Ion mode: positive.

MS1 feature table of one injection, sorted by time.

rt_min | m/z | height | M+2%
3.30 | 272.933 | 8.2e3 | -
3.31 | 406.652 | 1.0e4 | -
3.31 | 445.289 | 1.5e4 | -
3.31 | 447.763 | 8.0e3 | -
3.31 | 436.779 | 8.0e3 | -
3.31 | 872.539 | 7.9e3 | -
3.32 | 666.854 | 6.9e3 | -
3.32 | 819.050 | 6.9e3 | -
3.32 | 744.867 | 6.6e3 | -
3.32 | 285.131 | 1.1e4 | -
3.33 | 185.114 | 2.1e4 | -
3.33 | 830.758 | 7.3e3 | -
3.33 | 711.942 | 6.9e3 | -
3.33 | 705.142 | 5.0e4 | -
3.33 | 846.066 | 4.5e4 | -
3.33 | 650.980 | 2.5e4 | -
3.33 | 939.740 | 1.9e4 | -
3.33 | 651.135 | 1.8e4 | -
3.33 | 651.283 | 9.6e3 | -
3.33 | 705.645 | 9.3e3 | -
3.33 | 766.701 | 8.9e3 | -
3.33 | 849.866 | 6.6e3 | -
3.33 | 944.177 | 5.4e3 | -
3.34 | 705.227 | 4.8e4 | -
3.34 | 846.170 | 3.2e4 | -
3.34 | 705.392 | 3.0e4 | -
3.34 | 766.779 | 9.0e3 | -
3.34 | 830.588 | 8.9e3 | -
3.34 | 712.082 | 6.6e3 | -
3.34 | 849.760 | 6.3e3 | -
3.34 | 849.963 | 5.4e3 | -
3.34 | 769.154 | 5.3e4 | -
3.34 | 769.337 | 4.7e4 | -
3.34 | 769.523 | 2.3e4 | -
3.34 | 846.373 | 1.6e4 | -
3.35 | 467.301 | 1.9e4 | -
3.35 | 469.779 | 9.4e3 | -
3.35 | 458.786 | 7.6e3 | -
3.35 | 916.568 | 6.1e3 | -
3.35 | 939.954 | 2.4e4 | -
3.35 | 240.150 | 2.0e4 | -
3.36 | 939.853 | 2.2e4 | -
3.36 | 536.280 | 1.7e4 | -
3.36 | 940.292 | 1.6e4 | -
3.36 | 769.702 | 9.6e3 | -
3.36 | 940.406 | 9.2e3 | -
3.37 | 594.545 | 8.2e3 | -
3.37 | 942.391 | 7.6e3 | -
3.37 | 594.293 | 6.8e3 | -
3.38 | 489.313 | 2.2e4 | -
3.38 | 491.789 | 1.3e4 | -
3.38 | 566.564 | 7.9e3 | -
3.38 | 480.800 | 7.6e3 | -
3.38 | 566.312 | 5.7e3 | -
3.39 | 998.939 | 6.8e3 | -
3.39 | 830.355 | 1.8e4 | -
3.39 | 922.393 | 1.0e4 | -
3.39 | 922.840 | 7.3e3 | -
3.40 | 922.507 | 1.3e4 | -
3.40 | 922.619 | 1.2e4 | -
3.40 | 830.661 | 1.2e4 | -
3.40 | 425.185 | 1.0e4 | 34
3.41 | 830.458 | 1.8e4 | -
3.41 | 692.217 | 6.9e3 | -
3.42 | 511.329 | 2.5e4 | -
3.42 | 513.804 | 1.2e4 | -
3.42 | 502.812 | 7.5e3 | -
3.42 | 473.269 | 5.6e3 | -
3.42 | 654.141 | 6.6e3 | -
3.42 | 388.191 | 5.8e3 | -
3.43 | 203.063 | 1.4e4 | -
3.43 | 805.387 | 7.5e3 | -
3.43 | 805.583 | 7.2e3 | -
3.43 | 805.188 | 6.9e3 | -
3.43 | 805.788 | 5.7e3 | -
3.45 | 533.340 | 2.8e4 | -
3.45 | 535.817 | 1.4e4 | -
3.45 | 524.826 | 7.2e3 | -
3.46 | 603.287 | 5.3e3 | -
3.47 | 648.540 | 6.1e3 | -
3.47 | 555.353 | 3.2e4 | -
3.47 | 557.832 | 1.5e4 | -
3.47 | 775.574 | 8.2e3 | -
3.47 | 563.116 | 6.9e3 | -
3.47 | 546.840 | 6.5e3 | -
3.47 | 563.317 | 5.8e3 | -
3.47 | 469.436 | 5.3e3 | -
3.48 | 617.305 | 1.5e4 | -
3.48 | 648.739 | 5.8e3 | -
3.48 | 255.945 | 1.2e4 | -
3.48 | 304.246 | 8.7e3 | -
3.49 | 775.426 | 9.9e3 | -
3.49 | 262.073 | 6.4e3 | -
3.50 | 568.851 | 6.5e3 | -
3.50 | 577.368 | 3.4e4 | -
3.50 | 579.843 | 1.6e4 | -
3.51 | 331.209 | 9.5e3 | -
3.52 | 198.940 | 1.5e4 | -
3.52 | 318.878 | 1.1e4 | -
3.52 | 231.908 | 1.0e4 | -
3.52 | 101.949 | 9.8e3 | -
3.52 | 273.955 | 6.2e3 | -
3.52 | 255.942 | 1.5e4 | -
3.52 | 81.520 | 1.4e4 | -
3.53 | 599.380 | 3.2e4 | -
3.53 | 601.857 | 1.4e4 | -
3.53 | 272.933 | 8.7e3 | -
3.53 | 622.929 | 7.4e3 | -
3.54 | 623.125 | 7.7e3 | -
3.54 | 171.148 | 3.6e4 | -
3.55 | 712.049 | 5.9e4 | -
3.55 | 544.023 | 8.7e3 | -
3.55 | 543.775 | 7.3e3 | -
3.55 | 724.698 | 5.9e3 | -
3.55 | 621.393 | 2.9e4 | -
3.55 | 623.868 | 1.2e4 | -
3.55 | 260.162 | 8.6e3 | -
3.55 | 678.971 | 7.8e3 | -
3.55 | 678.374 | 6.6e3 | -
3.56 | 678.576 | 1.2e4 | -
3.56 | 678.777 | 1.1e4 | -
3.56 | 848.214 | 8.1e3 | -
3.56 | 847.963 | 7.4e3 | -
3.57 | 779.730 | 7.1e3 | -
3.57 | 643.404 | 2.6e4 | -
3.57 | 429.274 | 6.4e3 | -
3.58 | 645.884 | 1.2e4 | -
3.58 | 479.251 | 8.9e3 | -
3.58 | 82.014 | 5.9e3 | -
3.58 | 434.949 | 5.5e3 | -
3.60 | 449.625 | 8.3e3 | -
3.60 | 451.276 | 8.2e3 | -
3.60 | 695.881 | 3.9e4 | -
3.60 | 665.421 | 2.5e4 | -
3.60 | 476.908 | 2.2e4 | -
3.60 | 714.852 | 1.7e4 | -
3.60 | 706.873 | 1.5e4 | -
3.60 | 667.897 | 1.2e4 | -
3.60 | 399.227 | 1.2e4 | -
3.60 | 613.343 | 1.2e4 | -
3.60 | 443.947 | 6.4e3 | -
3.61 | 714.858 | 1.4e4 | -
3.61 | 607.550 | 5.8e3 | -
3.61 | 236.168 | 5.4e3 | -
3.62 | 465.948 | 9.8e3 | -
3.62 | 689.912 | 9.8e3 | -
3.62 | 687.431 | 2.5e4 | -
3.62 | 149.059 | 1.5e4 | -
3.62 | 464.300 | 1.3e4 | -
3.62 | 458.627 | 9.0e3 | -
3.63 | 118.064 | 9.6e3 | -
3.63 | 655.812 | 7.8e3 | -
3.63 | 177.952 | 5.6e3 | -
3.63 | 646.575 | 6.3e4 | -
3.63 | 646.324 | 4.1e4 | -
3.63 | 861.426 | 1.5e4 | -
3.63 | 656.063 | 9.4e3 | -
3.63 | 525.052 | 9.4e3 | -
3.63 | 525.252 | 6.9e3 | -
3.64 | 709.445 | 2.1e4 | -
3.64 | 478.975 | 1.6e4 | -
3.64 | 480.626 | 1.4e4 | -
3.64 | 711.922 | 9.5e3 | -
3.64 | 473.299 | 8.7e3 | -
3.64 | 736.398 | 6.4e3 | -
3.64 | 482.278 | 5.8e3 | -
3.66 | 731.458 | 2.0e4 | -
3.66 | 733.935 | 9.9e3 | -
3.66 | 493.649 | 2.1e4 | -
3.66 | 495.305 | 1.6e4 | -
3.66 | 487.974 | 9.2e3 | -
3.67 | 165.045 | 6.1e3 | -
3.68 | 737.236 | 2.5e4 | -
3.68 | 508.326 | 2.5e4 | -
3.68 | 884.480 | 2.2e4 | -
3.68 | 509.975 | 2.0e4 | -
3.68 | 508.659 | 1.9e4 | -
3.68 | 737.736 | 1.8e4 | -
3.68 | 753.470 | 1.8e4 | -
3.68 | 884.275 | 9.1e3 | -
3.68 | 502.651 | 9.1e3 | -
3.68 | 755.948 | 8.5e3 | -
3.68 | 711.399 | 7.3e3 | -
3.68 | 743.561 | 6.5e3 | -
3.68 | 892.266 | 6.0e3 | -
3.68 | 764.412 | 5.8e3 | -
3.68 | 917.093 | 5.8e3 | -
3.68 | 737.403 | 3.5e4 | -
3.68 | 884.678 | 2.9e4 | -
3.68 | 884.882 | 2.5e4 | -
3.68 | 885.077 | 1.7e4 | -
3.68 | 737.065 | 1.0e4 | -
3.68 | 885.284 | 9.4e3 | -
3.68 | 743.729 | 7.4e3 | -
3.69 | 777.966 | 7.4e3 | -
3.70 | 523.001 | 2.7e4 | -
3.70 | 524.654 | 2.3e4 | -
3.70 | 775.484 | 1.7e4 | -
3.70 | 517.326 | 9.1e3 | -
3.71 | 142.976 | 3.4e4 | -
